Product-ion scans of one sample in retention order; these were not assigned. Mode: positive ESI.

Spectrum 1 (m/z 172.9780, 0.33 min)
74.9504=147; 78.9963=98; 84.9595=999; 90.9025=176; 90.9472=219; 90.9749=104; 91.9549=108; 92.0102=127; 95.0830=127; 97.0094=98
97.9759=127; 99.0475=62; 102.9673=104; 105.9324=131; 108.9595=297; 111.0400=111; 113.0563=85; 113.9581=59; 114.9749=101; 115.9699=111
118.9432=219; 120.9810=137; 121.9690=104; 122.0193=114; 123.9433=91; 124.0251=85; 128.9486=186; 136.9527=362; 140.0174=75; 150.0114=85
154.0972=101; 154.9640=52

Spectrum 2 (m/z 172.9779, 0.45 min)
74.9528=92; 79.0191=121; 84.9600=999; 88.9688=85; 97.0047=174; 97.9700=50; 100.1149=71; 102.9708=459; 104.0081=100; 105.9369=252
107.9519=117; 119.9514=78; 122.9723=103; 125.9619=68; 126.9555=114; 128.9513=53; 130.9661=139; 131.9769=100; 136.9488=235; 143.9928=110
150.0142=92

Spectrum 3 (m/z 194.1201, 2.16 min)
84.9608=101; 91.0560=170; 97.0093=153; 102.9702=111; 107.0472=381; 120.9771=111; 128.9343=97; 135.0458=999; 146.9971=111; 151.9516=156
170.9134=101; 194.1186=278

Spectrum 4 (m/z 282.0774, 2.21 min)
84.0763=58; 126.9280=72; 136.9297=47; 148.1146=45; 153.0721=45; 153.1317=67; 154.0686=95; 154.9430=56; 170.9602=88; 180.0822=52
181.0922=113; 182.0616=999; 182.1597=49; 183.2008=56; 191.0700=92; 194.0620=65; 195.0692=70; 197.0928=63; 210.0582=445; 210.0927=382
211.0603=144; 211.0951=104; 212.1014=103; 220.1394=41; 222.0560=83; 223.1008=79; 225.0393=54; 233.9158=50; 238.0870=466; 239.0871=90
263.2364=52; 265.2332=70; 280.1588=45; 282.0788=380

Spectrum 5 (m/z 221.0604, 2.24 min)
77.0053=80; 81.0343=74; 84.9596=74; 91.0538=150; 97.0236=109; 105.0431=93; 106.0413=99; 107.0533=263; 108.0707=977; 109.0754=96
111.0475=122; 116.0598=93; 123.0544=54; 124.1148=70; 151.0727=90; 163.0373=131; 163.0835=86; 176.0730=150; 185.0845=612; 186.0905=842
187.0959=54; 201.0414=80; 203.0936=166; 211.9512=64; 221.0610=999

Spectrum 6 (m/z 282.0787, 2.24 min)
84.0438=59; 85.0667=68; 86.0068=61; 101.9505=68; 105.0423=52; 105.0664=86; 116.9632=127; 116.9858=52; 123.0545=73; 137.0168=73
140.1420=70; 154.9465=79; 162.0498=73; 180.0443=79; 180.0686=52; 182.0604=999; 183.0620=418; 187.1110=61; 194.0603=107; 195.9883=82
196.0817=109; 205.0886=70; 207.0513=84; 210.0565=534; 210.0927=404; 210.9396=116; 211.0959=132; 212.0672=68; 217.0825=91; 222.0559=79
236.0747=75; 238.0375=61; 238.0873=516; 261.9122=70; 280.1542=68; 282.0758=413

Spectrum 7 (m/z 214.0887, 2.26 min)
79.0203=103; 84.9543=37; 92.0526=72; 96.9514=76; 103.0509=51; 111.0425=37; 120.9855=76; 121.0642=50; 130.0627=28; 131.0682=39
149.9449=42; 150.9651=58; 152.9728=48; 168.0812=97; 184.0417=92; 186.0558=384; 186.9351=69; 187.0625=42; 202.0500=171; 212.0686=168
214.0879=999

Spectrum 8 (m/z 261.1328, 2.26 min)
90.9456=75; 106.9809=61; 107.0866=77; 118.9409=32; 126.0221=96; 129.0492=144; 137.0131=29; 169.0887=61; 174.0824=53; 176.9329=96
184.0765=56; 187.0824=117; 190.1247=93; 205.0809=85; 216.9184=69; 238.9132=88; 261.1304=999

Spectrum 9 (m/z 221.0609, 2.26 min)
79.0323=75; 81.0450=90; 81.0535=129; 83.0605=107; 88.9405=92; 91.0525=110; 93.0728=61; 102.9710=61; 106.9927=92; 107.0601=471
107.9314=110; 108.0696=999; 109.0701=92; 112.0235=77; 119.0365=68; 122.0587=90; 123.0810=66; 131.0517=92; 133.0415=70; 143.0589=96
144.0695=138; 145.0724=110; 146.0304=107; 148.0782=318; 157.0222=66; 160.0915=72; 162.0581=61; 163.0667=81; 170.0715=103; 180.9640=103
184.0720=66; 185.0093=92; 185.0824=464; 186.0885=732; 199.9338=66; 221.0604=523

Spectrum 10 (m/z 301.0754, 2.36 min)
75.0027=96; 79.0545=109; 84.0507=138; 87.0448=96; 91.0553=215; 95.0839=100; 99.0803=119; 105.0453=112; 107.0466=151; 108.0437=263
111.0914=109; 115.0147=93; 120.0420=177; 125.0600=135; 126.1280=135; 135.0810=138; 136.0389=305; 144.0590=96; 144.0858=145; 145.1023=190
148.0532=273; 154.0480=96; 180.0438=116; 182.0598=125; 184.0759=116; 186.0910=103; 189.0488=106; 196.0143=103; 210.0592=106; 223.0750=145
227.1155=103; 231.0343=96; 249.0869=135; 255.0898=254; 275.0014=122; 301.0747=999

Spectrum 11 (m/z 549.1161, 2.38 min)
92.0496=668; 93.0556=62; 95.0614=73; 108.0451=623; 110.0605=118; 122.0720=72; 124.0878=999; 125.0716=45; 125.0912=48; 156.0130=368
157.0138=52; 186.0347=94; 204.0452=487; 205.0494=46; 213.1149=133; 279.0924=812; 280.0951=107

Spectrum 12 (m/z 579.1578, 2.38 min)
92.0501=136; 108.0452=224; 120.0791=60; 123.0791=72; 124.0875=108; 156.0112=184; 226.0305=46; 273.0367=63; 285.0212=55; 299.1059=53
299.1528=52; 301.0748=999; 302.0793=177; 303.0735=74; 306.9965=41; 307.1267=41

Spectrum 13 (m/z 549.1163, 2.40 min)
81.0440=47; 86.0977=42; 92.0498=690; 93.0549=69; 95.0611=85; 96.0712=41; 108.0447=656; 110.0597=153; 120.0554=41; 122.0730=90
123.0784=85; 124.0873=884; 125.0723=108; 125.0894=58; 156.0130=471; 186.0345=71; 204.0445=464; 205.0507=61; 213.1131=133; 279.0935=999
280.0932=118; 281.0957=63

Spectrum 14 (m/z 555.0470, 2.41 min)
80.0487=75; 92.0495=999; 93.0527=77; 108.0450=862; 109.0473=81; 110.0605=194; 116.0280=107; 120.0544=68; 124.0878=73; 156.0131=975
184.0775=46; 271.0340=217; 273.0306=40; 279.0952=114; 285.0236=168; 287.0215=53

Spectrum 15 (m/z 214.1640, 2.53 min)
75.0249=174; 77.0421=90; 79.0216=999; 79.0565=93; 80.0212=95; 84.9571=82; 91.0567=68; 91.9051=90; 92.0574=90; 93.0377=329
95.0846=103; 97.0327=182; 107.0474=82; 111.0776=95; 113.0266=90; 115.0396=79; 117.0711=207; 118.0776=71; 131.0876=101; 132.9646=128
145.0463=49; 146.0918=49; 147.0840=76; 150.9928=68; 155.0146=103; 155.1011=52; 160.0777=73; 171.1037=142; 173.1373=71; 174.1366=82
187.0035=57; 188.1051=95; 191.1509=196; 199.9264=68; 202.0766=93; 212.1040=93

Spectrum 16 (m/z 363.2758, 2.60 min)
75.0277=110; 91.0557=80; 95.0854=41; 109.0645=79; 110.0697=40; 118.9979=80; 121.0141=164; 125.0029=40; 125.0433=41; 129.1019=59
133.1049=112; 135.0820=41; 137.0100=194; 137.0971=59; 138.0649=53; 139.0109=46; 153.0035=208; 155.0209=325; 155.9889=48; 156.0211=53
156.9974=100; 157.0246=45; 159.1198=46; 171.0152=999; 172.9951=63; 173.0207=105; 173.1354=41; 178.9864=46; 184.1063=44; 189.0435=46
202.9628=44; 213.1117=43; 218.1158=46; 222.1301=41; 251.1566=135; 289.1524=53

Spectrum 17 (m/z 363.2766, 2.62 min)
75.0249=102; 81.0345=59; 81.0704=83; 90.9507=69; 91.0524=102; 93.0367=64; 94.0723=81; 97.0312=60; 97.0672=71; 104.9862=53
105.0423=74; 107.0490=66; 113.0898=66; 121.0155=160; 123.0581=64; 131.0836=55; 137.0109=116; 138.9896=91; 139.0460=72; 152.0555=55
153.0032=245; 154.0289=57; 155.0208=399; 155.0477=59; 156.9992=276; 167.0471=66; 171.0167=999; 172.0128=143; 172.0855=79; 172.1178=64
172.9959=97; 174.0121=57; 175.0138=97; 181.0878=59; 220.0623=57; 284.0838=60

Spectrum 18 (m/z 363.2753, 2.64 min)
93.0701=109; 107.0845=55; 115.0898=45; 119.0018=71; 121.0113=65; 125.0999=41; 135.0820=40; 137.0097=233; 138.9873=53; 141.0715=42
153.0051=170; 155.0205=347; 156.0204=47; 157.0017=70; 170.9905=79; 171.0160=999; 172.0159=131; 173.0174=130; 180.0878=57; 209.0836=40
334.0923=63; 361.1647=55

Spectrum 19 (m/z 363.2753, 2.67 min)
75.0264=110; 81.0704=43; 93.0349=73; 101.0616=46; 107.0861=40; 121.0126=170; 130.0741=41; 137.0098=465; 140.0293=41; 153.0053=248
153.0790=51; 155.0190=499; 156.0206=64; 157.0221=102; 171.0155=999; 172.0117=66; 172.9962=68; 189.0301=53; 203.0636=48; 249.1507=61
251.1550=67; 252.1550=45; 267.1399=55; 322.0997=59; 345.1646=43; 361.2167=41; 363.2763=60

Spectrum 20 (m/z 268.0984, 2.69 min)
81.0329=45; 81.0728=89; 83.0493=95; 84.0884=59; 86.0630=62; 92.0502=140; 95.0467=59; 108.0495=157; 112.1070=59; 116.0264=55
122.9904=70; 123.0837=53; 125.0762=66; 130.0753=62; 145.1005=49; 153.0066=106; 156.0141=148; 156.0782=51; 157.0848=146; 166.0829=62
171.0127=45; 173.0093=68; 181.0935=74; 182.0960=93; 184.1121=999; 185.1129=252; 194.0958=57; 196.0752=74; 212.1110=475; 212.9715=70
232.0722=106; 233.1159=53; 250.1289=81; 268.0978=360

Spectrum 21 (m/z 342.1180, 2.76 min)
171.0104=47; 184.0730=50; 184.1141=582; 210.0949=109; 212.1080=479; 213.1108=151; 240.1027=94; 241.1120=57; 268.0987=999; 269.1042=213
286.1065=108; 288.0547=68; 320.0441=71; 332.0689=48; 334.0609=84

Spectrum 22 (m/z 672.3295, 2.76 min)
184.1137=47; 212.1084=92; 268.0983=999; 269.1006=164; 286.1087=134; 314.1393=77

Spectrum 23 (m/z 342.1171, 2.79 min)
79.0544=42; 95.0888=73; 105.0350=62; 109.0294=55; 143.0705=47; 156.0866=51; 174.0778=47; 183.1091=82; 184.1139=651; 185.1151=65
196.1146=60; 210.0922=73; 212.0727=76; 212.1084=827; 213.1132=160; 228.1010=41; 240.1023=90; 241.1093=105; 268.0980=999; 269.1006=159
285.0983=42; 286.0746=90; 286.1166=67; 288.0520=85; 313.0489=42; 313.1379=70; 316.0906=68; 320.0456=108; 326.0391=44; 332.0636=87
334.0554=71; 334.0967=125; 342.1216=45

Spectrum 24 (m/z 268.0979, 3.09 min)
82.0626=45; 83.0502=66; 91.0542=108; 95.0509=45; 98.9842=52; 103.0545=47; 109.1023=92; 110.0705=53; 116.0317=57; 116.9668=57
117.0701=58; 130.0650=50; 136.0576=45; 155.0285=68; 156.0824=110; 157.0116=45; 183.1107=124; 184.1138=999; 185.1171=108; 205.0315=44
212.1067=267; 213.1090=178; 214.1176=45; 268.0996=599

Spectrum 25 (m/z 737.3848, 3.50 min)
81.0338=57; 86.0967=243; 124.9999=199; 137.0590=43; 184.0741=999; 185.0767=42; 477.3523=60

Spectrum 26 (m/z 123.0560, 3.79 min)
78.0333=149; 80.0504=999; 96.0447=210; 105.0724=43; 123.0573=748

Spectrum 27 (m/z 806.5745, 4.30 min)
86.0968=218; 125.0006=150; 184.0745=999; 185.0780=50

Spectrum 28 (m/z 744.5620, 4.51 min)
83.0859=47; 86.0963=226; 95.0853=46; 125.0004=196; 184.0743=999; 185.0803=54; 603.5416=92

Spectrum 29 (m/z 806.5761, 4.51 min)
86.0966=218; 125.0005=178; 184.0745=999; 185.0782=44

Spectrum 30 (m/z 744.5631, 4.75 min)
81.0696=64; 83.0857=44; 86.0960=260; 95.0856=41; 125.0002=143; 184.0744=999; 185.0776=80; 603.5389=73

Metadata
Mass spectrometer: maXis
This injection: run type: blank
Project: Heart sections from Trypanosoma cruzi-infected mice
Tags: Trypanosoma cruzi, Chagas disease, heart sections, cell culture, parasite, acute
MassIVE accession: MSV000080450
